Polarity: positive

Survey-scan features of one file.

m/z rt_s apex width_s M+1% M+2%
172.979 662 9.1e0 3 - -
176.975 662 3.0e0 3 - -
111.520 662 3.8e1 5 - -
126.973 663 1.3e1 5 - -
110.516 663 9.1e0 5 - -
113.968 663 7.0e1 4 - -
100.511 663 4.2e1 7 - -
158.967 664 1.1e2 12 - -
186.966 664 5.6e1 13 - -
339.196 665 7.1e0 6 - -
114.015 665 6.1e0 8 - -
1017.552 665 1.7e1 6 - -
101.072 666 1.4e1 4 - -
704.351 666 3.0e0 5 - -
355.288 666 3.7e1 4 - -
140.998 666 2.7e1 8 - -
156.995 666 1.9e1 4 - -
142.991 666 1.6e1 2 - -
113.966 667 6.3e1 22 - -
661.394 667 2.4e1 5 - -
155.984 667 5.3e0 3 - -
274.853 667 5.1e0 6 - -
117.950 668 8.4e0 6 - -
701.388 668 6.0e1 5 - -
282.922 668 1.2e1 4 - -
339.207 668 6.1e0 4 - -
141.967 669 7.9e1 6 - -
110.022 669 4.8e1 9 - -
139.992 670 5.9e1 4 - -
101.013 670 4.1e0 3 - -
113.017 670 2.2e1 6 - -
100.508 671 4.3e1 25 - -
165.994 671 1.5e1 3 - -
500.286 672 6.8e1 5 - -
140.967 672 1.3e1 4 - -
158.969 672 1.0e2 11 - -
115.969 672 3.0e1 17 - -
156.992 672 1.7e1 4 - -
114.972 672 7.1e0 4 - -
534.217 673 2.6e1 5 - -
648.196 673 8.1e0 5 - -
577.272 673 5.9e1 8 - -
617.267 673 1.8e1 5 - -
143.964 674 2.7e1 6 - -
469.206 674 2.2e1 5 - -
502.327 674 1.8e1 4 - -
113.020 674 1.6e1 8 - -
110.023 675 3.6e1 4 - -
141.954 675 2.7e1 5 - -
139.994 675 5.4e1 8 - -
997.651 675 4.5e1 3 - -
111.520 675 3.1e1 9 - -
642.249 675 2.9e1 4 - -
111.983 675 1.8e1 4 - -
452.249 676 7.6e1 6 - -
182.987 676 2.4e1 7 - -
956.568 676 1.6e1 4 - -
619.268 676 6.2e1 6 - -
982.569 676 5.5e1 3 - -
412.215 677 6.1e1 7 - -
520.086 677 1.8e1 4 - -
528.246 677 3.9e1 4 - -
287.630 677 3.5e1 4 - -
288.632 677 3.5e1 3 - -
101.073 677 1.5e1 9 - -
153.982 677 7.1e0 3 - -
983.553 678 3.2e1 6 - -
113.015 678 1.9e1 3 - -
111.980 678 1.5e1 3 - -
1082.610 678 1.0e1 4 - -
1056.643 679 6.4e1 4 - -
467.119 679 3.4e1 7 - -
110.020 679 4.2e1 6 - -
1053.599 679 2.8e1 4 - -
472.244 679 1.4e1 3 - -
622.271 680 2.1e1 2 - -
1075.540 680 2.1e1 5 - -
1010.519 680 4.9e1 5 - -
559.180 681 6.4e1 7 - -
469.238 681 8.1e1 7 - -
568.229 681 6.6e1 5 - -
100.007 681 1.1e1 3 - -
1009.515 682 6.8e1 5 - -
562.155 682 1.9e1 3 - -
551.278 682 1.6e1 8 - -
560.712 682 7.1e0 5 - -
141.968 682 6.2e1 5 - -
335.264 683 1.1e2 11 - -
158.965 683 8.7e1 13 - -
130.971 683 3.1e1 5 - -
421.162 683 1.0e1 3 - -
259.215 683 2.9e1 6 - -
111.523 684 3.0e1 5 - -
309.037 684 1.3e1 4 - -
482.324 685 5.5e1 7 - -
100.512 685 3.1e1 7 - -
262.229 685 1.7e1 3 - -
114.073 685 1.1e1 7 - -
145.957 686 2.3e1 5 - -
115.969 687 2.3e1 3 - -
643.155 687 8.1e0 5 - -
243.222 687 1.1e1 3 - -
110.022 688 3.5e1 3 - -
460.290 690 6.9e1 4 - -
999.562 690 2.3e1 4 - -
241.895 690 2.2e1 5 - -
101.073 690 1.5e1 9 - -
169.990 690 1.2e1 2 - -
100.509 690 4.4e1 14 - -
113.019 690 2.0e1 4 - -
111.522 691 3.9e1 4 - -
130.972 691 3.3e1 7 - -
542.329 692 1.1e2 5 - -
632.206 692 1.2e2 10 - -
561.281 692 1.1e2 6 - -
596.317 692 8.1e1 10 - -
452.242 692 5.9e1 5 - -
112.955 692 1.2e1 7 - -
511.231 693 2.4e1 3 - -
287.135 693 1.9e1 4 - -
1154.604 693 1.9e1 4 - -
955.620 693 9.1e0 5 - -
581.288 693 7.6e1 4 - -
139.994 693 5.7e1 10 - -
547.360 693 4.3e1 6 - -
163.988 693 5.1e0 5 - -
169.985 694 1.3e1 7 - -
601.266 694 1.1e2 7 - -
1051.617 695 5.9e1 5 - -
571.251 695 5.3e1 7 - -
224.003 695 1.3e1 4 - -
100.010 695 1.1e1 6 - -
619.257 696 4.6e1 8 - -
569.244 696 5.0e1 5 - -
1051.651 697 6.2e1 4 - -
581.276 697 4.2e1 4 - -
406.183 697 2.8e1 5 - -
573.234 697 1.9e1 9 - -
355.294 698 2.3e1 4 - -
171.988 698 1.1e1 6 - -
331.295 699 9.1e0 4 - -
111.523 699 3.6e1 10 - -
140.993 699 2.5e1 5 - -
113.012 699 1.4e1 5 - -
113.965 700 5.8e1 16 - -
185.986 700 6.1e0 3 - -
130.973 701 3.2e1 5 - -
243.889 701 1.4e1 5 - -
128.957 702 3.7e1 17 - -
331.307 702 1.2e1 4 - -
488.254 703 5.8e1 9 - -
113.020 703 2.0e1 4 - -
114.967 703 6.1e0 6 - -
547.227 703 5.1e0 6 - -
527.240 703 9.1e1 5 - -
158.968 703 8.4e1 49 - -
561.185 703 6.6e1 4 - -
505.264 703 4.9e1 6 - -
471.245 703 4.3e1 5 - -
559.198 703 3.2e1 7 - -
112.525 703 1.9e1 3 - -
142.994 703 1.9e1 4 - -
558.177 704 4.3e1 4 - -
144.992 704 1.3e1 7 - -
535.176 704 7.9e0 4 - -
165.987 704 1.7e1 5 - -
1014.534 704 1.3e1 4 - -
123.117 704 6.3e0 3 - -
280.241 705 5.1e1 3 - -
101.506 705 1.0e1 7 - -
530.248 705 3.5e1 5 - -
144.986 705 1.3e1 5 - -
633.192 706 2.4e1 4 - -
537.280 706 1.7e1 5 - -
556.207 706 8.7e0 6 - -
551.245 706 1.0e1 9 - -
303.883 706 9.1e0 5 - -
100.510 707 4.7e1 13 - -
602.194 707 2.7e1 4 - -
115.970 708 3.8e1 10 - -
637.200 708 1.9e1 4 - -
112.966 708 1.1e1 3 - -
489.264 709 5.5e1 5 - -
141.968 709 8.7e1 11 - -
531.273 710 6.1e0 3 - -
126.971 710 1.2e1 6 - -
101.009 711 8.0e0 5 - -
182.978 711 4.7e1 7 - -
223.993 711 2.2e1 4 - -
734.113 711 5.1e0 3 - -
111.523 712 4.7e1 5 - -
184.992 712 5.1e1 13 - -
110.019 712 4.3e1 11 - -
143.002 712 9.4e0 4 - -
504.270 712 8.1e0 4 - -
580.282 713 5.4e1 5 - -
137.972 713 1.6e1 7 - -
523.295 714 6.6e1 6 - -
139.991 714 5.9e1 15 - -
112.961 715 1.2e1 6 - -
349.307 715 2.0e1 3 - -
100.964 715 6.1e0 3 - -
545.095 715 3.2e0 4 - -
126.965 716 9.1e0 4 - -
114.080 716 7.1e0 5 - -
619.300 716 8.5e1 4 - -
110.022 716 4.5e1 3 - -
108.965 717 1.5e1 5 - -
111.520 717 3.9e1 8 - -
125.961 717 1.4e1 3 - -
186.970 718 5.1e1 6 - -
143.964 718 3.5e1 5 - -
112.520 718 2.5e1 11 - -
621.436 718 2.3e1 5 43 -
572.440 718 8.7e1 6 - -
338.278 718 6.3e1 6 - -
130.973 718 2.5e1 5 - -
416.327 718 1.5e1 4 - -
167.992 719 8.8e0 5 - -
141.001 720 2.7e1 7 - -
533.369 720 9.5e1 8 - -
338.284 720 7.0e1 8 - -
459.336 721 6.6e1 8 - -
460.356 721 1.5e1 5 - -
151.093 721 1.3e1 4 - -
291.259 721 1.1e2 10 - -
454.372 721 1.1e2 5 - -
511.385 721 4.1e1 6 - -
143.967 722 4.3e1 5 - -
117.963 722 1.8e1 5 - -
112.523 722 2.4e1 3 - -
410.349 724 1.2e2 3 - -
184.990 724 4.9e1 3 - -
381.333 724 2.1e1 5 - -
417.268 724 1.7e1 3 - -
490.339 724 5.4e1 5 - -
145.952 724 1.9e1 6 - -
117.958 724 1.6e1 4 - -
126.970 724 1.3e1 4 - -
708.463 725 6.7e0 4 - -
380.332 726 9.8e1 4 - -
110.018 726 4.7e1 9 - -
487.159 726 3.7e1 5 - -
111.981 726 1.4e1 7 - -
100.013 727 1.3e1 8 - -
410.348 727 9.2e1 4 - -
182.975 727 6.5e1 3 - -
393.325 727 4.6e1 9 - -
887.520 727 2.1e1 6 - -
434.244 728 5.7e1 8 - -
241.886 728 2.4e1 3 - -
161.113 728 1.1e1 5 - -
436.287 728 5.3e1 5 - -
141.001 728 3.5e1 3 - -
223.997 728 3.1e1 5 - -
137.975 728 1.5e1 6 - -
416.303 730 3.6e1 4 - -
478.290 730 1.3e1 3 - -
143.959 730 3.5e1 5 - -
128.957 730 3.0e1 7 - -
130.968 730 2.8e1 7 - -
113.015 730 2.3e1 3 - -
110.020 731 5.4e1 15 - -
161.099 731 1.4e1 3 - -
112.961 731 1.4e1 7 - -
518.327 731 1.0e2 4 35 -
349.298 731 7.8e1 6 - -
113.967 731 6.1e1 27 - -
507.265 731 4.4e1 6 - -
117.963 731 1.7e1 6 - -
327.259 732 8.5e1 10 - -
532.384 732 4.9e1 6 - -
459.340 732 4.5e1 5 - -
553.293 732 2.6e1 3 - -
487.165 732 2.4e1 6 - -
581.356 732 2.3e1 4 - -
598.265 733 2.0e1 4 - -
370.303 733 6.6e1 6 - -
141.970 734 1.0e2 7 - -
493.317 734 6.6e1 6 - -
143.964 734 4.4e1 14 - -
101.072 734 1.7e1 3 - -
548.359 734 1.1e1 3 - -
356.293 735 4.1e1 4 - -
371.287 735 9.9e1 4 - -
165.995 735 2.8e1 6 - -
128.953 736 3.3e1 5 - -
102.093 736 5.1e0 4 - -
110.976 736 9.1e0 4 - -
394.338 736 9.1e0 5 - -
186.972 737 4.7e1 9 - -
405.255 737 4.2e1 4 - -
112.521 737 2.7e1 10 - -
126.969 737 1.8e1 6 - -
113.016 737 2.7e1 8 - -
139.990 738 7.1e1 13 - -
372.284 739 2.3e1 6 - -
100.511 739 5.2e1 11 - -
130.966 740 2.1e1 4 - -
165.989 741 3.5e1 10 - -
154.980 741 4.3e1 4 - -
124.964 741 1.2e1 6 - -
114.014 741 6.5e0 7 - -
101.507 742 1.0e1 12 - -
101.071 742 1.8e1 13 - -
112.965 742 1.1e1 3 - -
151.956 742 6.1e0 4 - -
169.983 743 1.8e1 7 - -
158.971 743 7.0e1 4 - -
186.979 743 6.1e1 3 - -
223.994 743 3.9e1 8 - -
372.270 743 7.1e0 4 - -
370.342 743 4.1e0 6 - -
600.461 744 2.3e1 7 - -
145.954 744 2.0e1 2 - -
117.970 744 1.5e1 4 - -
224.983 744 7.1e0 6 - -
580.288 744 1.2e1 4 - -
144.977 744 1.0e1 6 - -
108.025 744 6.1e0 6 - -
213.894 744 5.1e0 5 - -
115.971 745 4.1e1 7 - -
139.992 745 7.2e1 4 - -
141.962 745 7.1e1 6 - -
243.881 745 1.4e1 7 - -
306.898 745 8.1e0 4 - -
111.522 746 5.1e1 23 - -
159.969 746 1.2e1 4 - -
114.072 746 7.4e0 5 - -
503.299 746 3.0e0 5 - -
149.939 747 7.1e0 4 - -
433.234 747 4.6e1 7 - -
128.954 747 3.4e1 4 - -
548.361 747 4.1e0 4 - -
241.888 748 2.8e1 8 - -
102.517 748 7.1e0 5 - -
102.032 748 6.1e0 4 - -
600.480 749 2.6e1 5 - -
125.964 749 2.3e1 6 - -
140.954 749 2.1e1 4 - -
145.949 749 1.7e1 4 - -
108.965 749 1.7e1 4 - -
486.133 749 8.1e0 3 - -
649.458 749 7.0e0 5 - -
475.343 749 3.0e0 7 - -
556.444 749 4.4e1 6 - -
117.961 749 1.3e1 8 - -
579.291 750 6.7e1 7 - -
186.953 750 2.4e1 5 - -
110.523 750 1.0e1 5 - -
286.899 750 9.1e0 4 - -
514.413 750 5.1e0 4 - -
480.319 751 6.9e1 6 - -
140.958 751 3.7e1 9 - -
605.430 751 1.4e1 3 35 -
305.267 751 7.1e0 6 - -
540.544 751 3.0e0 6 - -
113.017 751 2.9e1 11 - -
468.406 751 2.6e1 5 - -
154.977 752 4.4e1 10 - -
165.989 752 4.1e1 5 - -
128.962 752 2.4e1 5 - -
241.881 752 2.3e1 4 - -
651.202 752 7.1e0 4 - -
524.060 752 3.0e0 4 - -
335.262 752 5.1e1 5 - -
381.055 752 7.1e0 6 - -
108.016 752 6.1e0 6 - -
182.971 753 6.3e1 5 - -
580.296 753 2.7e1 10 - -
317.861 753 6.1e0 3 - -
600.501 753 1.4e1 3 - -
126.966 753 9.1e0 3 - -
434.242 754 1.3e1 5 - -
110.022 754 4.4e1 12 - -
114.077 754 1.1e1 4 - -
102.508 755 7.1e0 5 - -
651.256 755 6.1e0 3 - -
114.018 755 8.8e0 5 - -
130.968 756 2.1e1 3 - -
548.366 756 5.1e0 3 - -
512.419 756 8.0e1 8 - -
407.334 756 2.0e1 3 - -
112.964 756 1.0e1 4 - -
223.996 757 3.8e1 4 - -
100.955 757 1.0e1 3 - -
293.900 757 4.1e0 3 - -
141.001 759 3.1e1 5 - -
158.003 759 9.1e0 4 - -
165.992 759 4.3e1 9 - -
274.907 760 9.1e0 6 - -
434.227 760 5.1e0 6 - -
113.970 760 5.0e1 9 - -
301.141 760 2.0e1 4 - -
192.999 760 5.1e0 4 - -
114.075 761 1.3e1 4 - -
184.991 761 6.7e1 6 - -
158.967 761 5.8e1 5 - -
101.509 761 1.4e1 8 - -
111.522 762 5.0e1 19 - -
